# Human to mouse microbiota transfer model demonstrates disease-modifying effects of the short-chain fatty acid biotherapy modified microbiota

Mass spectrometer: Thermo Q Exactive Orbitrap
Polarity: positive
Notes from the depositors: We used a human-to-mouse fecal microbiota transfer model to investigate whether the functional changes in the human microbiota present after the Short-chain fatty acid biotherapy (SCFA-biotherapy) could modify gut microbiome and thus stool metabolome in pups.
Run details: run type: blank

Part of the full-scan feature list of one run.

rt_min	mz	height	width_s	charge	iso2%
3.66	519.141	1.0e5	7	-	-
3.66	301.217	9.6e4	13	-	-
3.66	299.062	9.2e4	7	-	-
3.68	249.206	4.6e5	32	-	-
3.68	329.006	2.0e5	66	-	-
3.68	702.495	1.6e5	10	-	-
3.68	212.936	1.1e5	12	-	-
3.68	261.243	1.1e5	14	-	-
3.68	145.097	1.1e5	6	-	-
3.68	278.269	1.1e5	20	-	-
3.70	301.142	3.2e5	64	-	-
3.70	219.196	2.7e5	23	-	-
3.70	284.295	2.6e5	71	-	-
3.70	222.171	2.2e5	20	-	-
3.70	236.152	1.9e5	10	-	-
3.70	286.202	1.8e5	43	-	-
3.70	142.117	1.2e5	40	-	-
3.70	186.076	1.2e5	8	-	-
3.70	169.086	1.1e5	17	-	-
3.70	338.270	1.1e5	17	-	-
3.70	427.354	1.1e5	7	-	-
3.70	87.044	1.0e5	7	-	-
3.70	99.055	9.5e4	10	-	-
3.71	219.087	4.6e5	15	-	-
3.71	190.050	4.0e5	59	-	-
3.71	257.043	2.0e5	19	-	-
3.71	319.227	1.7e5	23	-	-
3.71	231.160	1.1e5	21	-	-
3.71	381.313	9.2e4	5	-	-
3.73	276.217	4.0e5	24	-	-
3.73	248.231	3.4e5	35	-	-
3.73	204.160	1.6e5	12	-	-
3.73	316.190	1.4e5	21	-	-
3.73	240.108	1.4e5	11	-	-
3.73	323.222	1.4e5	17	-	-
3.73	296.052	1.4e5	13	-	-
3.73	224.064	1.1e5	15	-	-
3.73	254.185	1.1e5	21	-	-
3.73	286.274	1.1e5	22	-	-
3.73	336.310	1.0e5	10	-	-
